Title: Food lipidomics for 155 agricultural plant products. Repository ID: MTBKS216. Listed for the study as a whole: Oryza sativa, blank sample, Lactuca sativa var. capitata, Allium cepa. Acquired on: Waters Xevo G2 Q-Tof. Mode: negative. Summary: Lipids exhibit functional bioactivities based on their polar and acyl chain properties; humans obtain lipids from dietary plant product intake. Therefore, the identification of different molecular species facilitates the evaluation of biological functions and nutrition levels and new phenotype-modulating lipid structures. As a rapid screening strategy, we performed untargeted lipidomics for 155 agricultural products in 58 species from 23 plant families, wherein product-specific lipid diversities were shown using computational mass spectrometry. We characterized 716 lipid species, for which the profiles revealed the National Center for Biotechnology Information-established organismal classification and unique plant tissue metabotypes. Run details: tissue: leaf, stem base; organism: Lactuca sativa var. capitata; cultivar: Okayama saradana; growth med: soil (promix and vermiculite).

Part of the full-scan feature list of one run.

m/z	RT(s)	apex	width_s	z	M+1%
418.015	86	4.5e2	5	-	-
134.867	86	2.3e2	1	-	-
263.888	86	2.2e2	1	-	-
480.025	87	3.0e2	2	-	-
132.870	87	1.7e2	4	-	-
671.475	87	4.4e2	2	-	-
206.974	87	4.6e2	3	-	-
320.713	87	2.9e2	3	-	-
420.015	88	4.2e2	5	-	-
143.867	88	2.6e2	3	-	-
162.837	88	2.7e2	3	-	-
671.464	89	3.2e2	3	-	-
293.179	89	1.6e2	3	-	-
186.157	89	1.8e2	4	-	-
771.486	90	4.0e2	3	-	-
481.250	90	3.7e2	2	-	-
514.308	90	2.8e2	5	-	-
263.889	90	2.7e2	2	-	-
174.957	90	1.7e2	2	-	-
576.304	90	4.8e2	3	-	-
695.466	90	2.6e2	3	-	-
158.969	90	2.4e2	2	-	-
141.867	90	2.4e2	2	-	-
162.841	90	2.2e2	3	-	-
561.314	90	3.5e2	4	-	-
676.148	90	3.0e2	1	-	-
261.893	90	2.1e2	4	-	-
418.020	90	3.6e2	4	-	-
123.058	90	2.0e2	2	-	-
325.187	91	6.6e2	1	-	-
199.802	91	2.3e2	4	-	-
326.187	91	2.5e2	2	-	-
180.925	91	1.9e2	2	-	-
182.837	91	1.5e2	4	-	-
100.928	91	3.7e2	2	-	-
158.973	91	3.5e2	1	-	-
144.885	91	1.8e2	1	-	-
210.953	92	4.3e2	3	-	-
195.810	92	4.2e2	2	-	-
171.830	92	3.9e2	1	-	-
320.715	92	3.1e2	3	-	-
322.712	92	2.8e2	2	-	-
136.054	93	2.5e2	2	-	-
676.165	93	2.2e2	1	-	-
576.294	93	3.9e2	3	-	-
309.081	93	3.1e2	2	-	-
124.050	93	1.5e2	2	-	-
324.709	93	1.5e2	3	-	-
676.138	93	1.8e2	1	-	-
182.924	93	1.6e2	1	-	-
141.866	94	1.6e2	3	-	-
255.821	94	3.6e2	4	-	-
550.281	94	4.0e2	2	-	-
187.860	94	1.6e2	1	-	-
109.044	95	5.2e2	2	-	-
100.932	95	5.0e2	1	-	-
561.313	95	3.6e2	2	-	-
261.895	95	3.0e2	2	-	-
638.166	95	2.1e2	2	-	-
263.886	95	2.0e2	1	-	-
189.856	95	1.9e2	2	-	-
298.998	95	1.6e2	2	-	-
206.973	96	3.9e2	2	-	-
667.063	96	2.5e2	1	-	-
640.160	96	1.8e2	2	-	-
132.868	96	2.0e2	3	-	-
106.041	96	1.6e2	1	-	-
285.243	97	4.2e2	4	-	-
124.053	97	1.9e2	3	-	-
221.843	97	5.7e2	4	-	-
158.976	97	3.7e2	2	-	-
322.717	97	3.4e2	2	-	-
666.069	97	2.3e2	4	-	-
187.858	97	3.7e2	2	-	-
210.948	97	3.3e2	4	-	-
158.978	97	2.2e2	4	-	-
162.840	97	3.0e2	3	-	-
134.867	97	2.9e2	1	-	-
477.275	98	6.8e2	3	-	-
109.042	98	3.6e2	1	-	-
695.466	98	2.6e2	2	-	-
199.810	98	2.1e2	3	-	-
560.313	98	4.4e2	1	-	-
666.057	98	4.2e2	2	-	-
144.884	98	3.2e2	8	-	-
182.835	98	2.0e2	1	-	-
320.714	99	4.1e2	1	-	-
141.867	100	1.8e2	3	-	-
124.052	100	4.7e2	2	-	-
178.979	100	3.3e2	1	-	-
447.253	100	1.5e2	2	-	-
137.037	100	1.5e2	2	-	-
223.840	101	3.3e2	3	-	-
255.823	101	3.1e2	5	-	-
257.820	101	2.8e2	5	-	-
187.861	101	2.1e2	3	-	-
195.809	101	3.4e2	7	-	-
210.951	101	2.7e2	2	-	-
564.338	101	6.5e2	3	-	-
197.808	101	4.2e2	4	-	-
669.457	102	2.1e2	1	-	-
565.323	102	1.9e2	2	-	-
160.842	102	3.2e2	5	-	-
109.039	104	6.5e2	11	-	-
695.461	104	3.4e2	7	-	-
424.081	104	2.9e2	7	-	-
123.054	104	2.2e2	9	-	-
683.344	105	4.8e2	6	-	-
914.510	105	4.7e2	6	-	-
790.516	105	4.7e2	6	-	-
367.224	105	4.0e2	6	-	-
409.254	105	3.6e2	6	-	-
322.717	105	3.2e2	10	-	-
695.471	105	2.8e2	5	-	-
137.008	105	2.1e2	6	-	-
643.313	106	6.4e2	6	-	-
408.248	106	5.9e2	8	-	-
383.220	106	2.2e2	7	-	-
433.039	108	5.0e2	8	-	-
709.340	108	3.4e2	7	-	-
329.152	108	1.6e2	8	-	-
257.818	111	3.2e2	3	-	-
180.840	112	6.2e2	4	-	-
125.037	112	2.0e2	2	-	-
613.229	112	2.1e2	3	-	-
197.805	112	4.1e2	2	-	-
195.809	113	4.4e2	1	-	-
320.717	113	3.5e2	3	-	-
221.844	113	5.2e2	2	-	-
189.858	113	1.6e2	2	-	-
252.994	113	1.5e2	2	-	-
324.713	114	2.9e2	1	-	-
132.869	114	1.8e2	4	-	-
695.466	114	4.3e2	3	-	-
195.808	115	2.8e2	1	-	-
162.838	115	3.3e2	2	-	-
257.819	115	2.6e2	2	-	-
179.039	115	2.0e2	2	-	-
697.472	115	2.0e2	2	-	-
106.042	115	1.5e2	5	-	-
271.190	115	4.6e2	3	-	-
142.883	115	3.9e2	2	-	-
221.844	115	5.5e2	3	-	-
158.977	115	2.3e2	1	-	-
261.890	116	3.4e2	2	-	-
210.947	116	2.7e2	2	-	-
255.823	116	4.2e2	3	-	-
693.469	116	1.4e2	1	-	-
182.839	116	1.8e2	2	-	-
671.457	117	4.7e2	2	-	-
322.718	117	2.0e2	1	-	-
1319.746	117	1.9e2	3	-	-
452.279	118	5.6e2	1	-	-
206.975	118	1.8e2	1	-	-
158.978	118	3.0e2	3	-	-
121.040	118	1.6e2	8	-	-
671.464	119	3.8e2	4	1	62
162.839	119	3.0e2	4	-	-
150.067	119	2.6e2	4	-	-
137.008	120	3.6e2	2	-	-
160.843	120	3.7e2	6	-	-
195.811	121	5.9e2	6	-	-
197.806	121	3.9e2	3	-	-
255.823	121	3.2e2	10	-	-
655.367	121	3.2e2	3	-	-
431.128	121	1.9e2	5	-	-
450.046	122	5.8e2	4	-	-
671.345	122	3.0e2	2	-	-
659.414	122	2.5e2	4	-	-
696.289	122	6.1e2	2	1	26
422.269	122	5.9e2	5	-	-
385.133	122	5.7e2	4	-	-
213.189	122	5.1e2	5	-	-
109.043	122	4.5e2	4	-	-
485.280	122	2.5e2	4	1	27
664.429	122	1.8e2	6	-	-
411.252	122	1.6e2	4	-	-
508.055	123	4.5e2	2	-	-
381.240	123	3.0e2	4	-	-
107.028	123	1.8e2	5	-	-
406.110	123	1.8e2	3	-	-
658.411	124	3.6e2	4	-	-
507.063	124	2.1e2	5	-	-
915.501	124	2.1e2	4	1	40
178.981	124	2.1e2	3	-	-
109.035	124	3.9e2	4	-	-
548.106	125	1.8e2	5	-	-
106.043	125	3.6e2	4	-	-
259.810	126	2.5e2	3	-	-
867.483	126	1.8e2	2	-	-
187.864	126	2.9e2	3	-	-
132.869	126	2.3e2	4	-	-
158.977	126	3.3e2	4	-	-
695.465	127	6.2e2	6	-	-
160.842	127	2.7e2	1	-	-
144.882	127	2.3e2	2	-	-
320.713	127	2.2e2	2	-	-
322.716	127	4.4e2	2	-	-
485.291	127	2.4e2	2	-	-
109.041	127	6.6e2	6	-	-
